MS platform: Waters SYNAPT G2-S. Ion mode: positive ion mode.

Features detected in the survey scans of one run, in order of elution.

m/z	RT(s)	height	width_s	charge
164.968	861	1.2e2	8	-
244.868	861	9.9e1	12	-
183.912	861	8.4e1	12	-
371.099	862	1.8e2	6	-
131.085	862	1.6e2	47	-
146.905	862	1.0e2	17	-
309.199	863	1.5e2	10	-
198.920	863	1.3e2	6	-
134.974	863	1.1e2	16	-
114.949	863	1.0e2	8	-
260.904	863	9.4e1	8	-
133.102	863	8.3e1	11	-
193.131	864	1.8e2	11	-
141.935	864	1.7e2	6	-
194.926	864	1.5e2	17	-
217.106	864	1.3e2	10	-
256.888	864	1.2e2	10	-
264.913	864	1.1e2	22	-
217.870	864	1.0e2	18	-
381.120	864	9.3e1	8	-
135.957	864	7.5e1	7	-
200.947	865	1.4e2	12	-
150.968	865	1.4e2	12	-
266.910	865	1.2e2	37	-
108.959	865	1.2e2	15	-
211.941	866	1.4e2	15	-
256.896	866	1.1e2	18	-
274.879	866	1.0e2	14	-
278.836	866	1.0e2	15	-
131.930	866	9.7e1	13	-
190.873	866	9.0e1	17	-
283.048	867	1.8e2	23	-
212.936	867	1.7e2	13	-
136.990	867	1.7e2	12	-
172.153	867	1.7e2	41	-
293.108	867	1.7e2	24	-
117.070	867	1.5e2	17	-
150.026	867	1.3e2	34	-
160.975	867	1.2e2	12	-
241.882	867	9.5e1	12	-
392.287	867	8.9e1	9	-
272.929	868	1.1e2	5	-
166.945	868	9.5e1	25	-
238.941	868	9.3e1	22	-
185.939	868	9.1e1	13	-
231.899	868	7.9e1	16	-
141.071	869	1.3e2	30	-
154.984	869	1.3e2	8	-
226.925	869	1.3e2	15	-
300.875	869	1.1e2	12	-
158.154	869	8.9e1	12	-
276.894	869	8.3e1	9	-
244.883	869	8.2e1	19	-
276.907	870	1.5e2	14	-
216.941	870	1.4e2	13	-
324.862	870	1.1e2	9	-
228.875	870	1.1e2	9	-
164.914	870	1.0e2	13	-
158.960	870	1.0e2	17	-
310.880	870	7.9e1	12	-
169.926	870	7.8e1	6	-
197.918	871	2.2e2	6	-
193.904	871	1.0e2	13	-
212.941	871	9.4e1	4	-
152.903	871	7.8e1	19	-
138.971	871	7.8e1	9	-
180.908	871	7.4e1	13	-
162.969	872	1.6e2	23	-
220.060	872	1.3e2	11	-
265.253	872	1.2e2	7	-
220.113	872	1.2e2	7	-
258.863	872	1.1e2	7	-
153.067	872	8.8e1	8	-
240.891	872	8.3e1	13	-
160.917	874	1.5e2	36	-
104.963	874	1.4e2	39	-
224.926	874	1.4e2	10	-
188.936	874	1.0e2	12	-
182.974	874	1.0e2	8	-
132.905	874	9.3e1	10	-
182.980	874	9.2e1	23	-
336.877	874	8.8e1	9	-
232.922	874	8.1e1	19	-
139.050	874	8.1e1	13	-
185.006	875	1.6e2	26	-
276.910	875	1.1e2	8	-
176.915	875	1.1e2	8	-
172.975	875	1.1e2	22	-
114.091	875	1.1e2	12	-
172.862	875	9.5e1	11	-
267.129	875	9.0e1	11	-
135.942	875	8.4e1	12	-
134.920	875	8.3e1	11	-
177.957	875	7.8e1	10	-
192.940	876	1.9e2	29	-
176.981	876	1.5e2	30	-
274.898	876	1.4e2	12	-
268.923	876	1.3e2	12	-
150.970	876	1.2e2	11	-
153.954	876	1.1e2	9	-
